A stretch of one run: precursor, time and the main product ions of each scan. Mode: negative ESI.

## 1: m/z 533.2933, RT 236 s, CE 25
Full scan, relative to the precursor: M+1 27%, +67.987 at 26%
m/z: 96.959 174.957 214.757 214.776 301.911 305.774 465.307 533.289
Int.: 6.0 11.6 5.2 6.0 5.6 3.8 100.0 5.0

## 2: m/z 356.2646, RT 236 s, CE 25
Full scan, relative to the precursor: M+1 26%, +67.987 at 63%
m/z: 93.931 112.985 137.945 158.977 169.049 174.956 213.765 239.046 248.903 250.949 288.937
Int.: 14.0 23.6 17.1 27.1 14.3 100.0 50.3 15.2 24.8 14.7 38.3

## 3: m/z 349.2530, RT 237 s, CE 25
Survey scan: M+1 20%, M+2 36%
m/z: 112.105 146.961 147.180 174.956 212.933 217.222 218.982 224.121 277.039 290.939 302.936 320.948
Int.: 29.4 44.0 30.8 44.3 100.0 34.5 37.3 26.4 31.0 32.5 85.2 45.0

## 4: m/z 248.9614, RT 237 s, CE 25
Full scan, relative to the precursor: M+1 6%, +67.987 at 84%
m/z: 112.985 136.910 136.932 180.912 180.923 180.973 198.922
Int.: 100.0 1.1 1.5 15.0 9.4 3.3 1.2

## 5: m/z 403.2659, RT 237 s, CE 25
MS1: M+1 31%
m/z: 112.985 124.976 154.932 174.957 198.921 403.266
Int.: 5.4 2.6 3.6 3.1 4.4 100.0

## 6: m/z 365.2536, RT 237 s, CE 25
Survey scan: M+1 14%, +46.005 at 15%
m/z: 92.927 106.944 123.998 128.145 160.976 166.924 174.956 235.927 301.905 365.250
Int.: 4.1 3.6 100.0 3.0 7.1 5.3 11.5 4.7 7.2 16.0

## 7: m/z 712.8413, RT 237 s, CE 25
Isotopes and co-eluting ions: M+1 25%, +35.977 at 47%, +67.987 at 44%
m/z: 98.024 112.985 129.975 174.956 299.129 304.915 372.906 440.831
Int.: 8.0 22.4 9.4 16.7 8.1 100.0 17.4 11.4

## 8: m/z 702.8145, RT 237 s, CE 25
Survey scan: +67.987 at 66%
m/z: 77.101 112.985 217.912 226.965 278.916 296.831 304.917 356.258
Int.: 35.1 63.8 46.2 55.1 100.0 37.9 52.3 34.5

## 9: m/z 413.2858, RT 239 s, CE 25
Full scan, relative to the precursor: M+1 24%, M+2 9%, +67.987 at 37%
m/z: 146.051 197.154 200.126 208.912 276.918 335.310 367.298 379.299
Int.: 6.2 6.5 6.4 10.0 20.3 62.9 12.2 100.0

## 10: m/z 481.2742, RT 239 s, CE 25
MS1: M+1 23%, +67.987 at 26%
m/z: 111.998 124.047 208.178 214.139 273.714 276.918 335.309 379.298 413.287
Int.: 17.0 19.1 20.4 29.8 20.9 42.2 39.3 100.0 53.7

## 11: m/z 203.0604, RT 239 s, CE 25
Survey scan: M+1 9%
m/z: 113.061 114.938 115.920 118.966 146.962 156.999 158.998 161.013 175.065 184.950 201.045 203.061
Int.: 1.3 9.5 3.3 9.7 1.5 6.2 5.5 100.0 1.8 2.1 3.8 27.9

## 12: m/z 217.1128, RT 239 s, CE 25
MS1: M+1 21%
m/z: 87.008 96.959 115.920 120.953 127.869 133.018 146.961 148.949 148.958 154.898 159.860 170.132 170.883 175.028 175.065 184.891 217.111
Int.: 13.4 15.6 6.5 7.6 15.5 12.7 35.3 28.2 22.3 13.4 9.6 6.1 16.4 6.0 100.0 6.4 15.0

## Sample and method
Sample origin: Homo sapiens
Acquired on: ABI Sciex 6600 TripleTOF
Sample: strain: PLC/PRF/5 (PLC) hepatocellular carcinoma cell line; material: Cultured cells; genotype: circLARP2 knockout; chromatography: HILIC; ACQUITY UPLC BEH Amide (100 x 2.1mm,1.7um)
Study: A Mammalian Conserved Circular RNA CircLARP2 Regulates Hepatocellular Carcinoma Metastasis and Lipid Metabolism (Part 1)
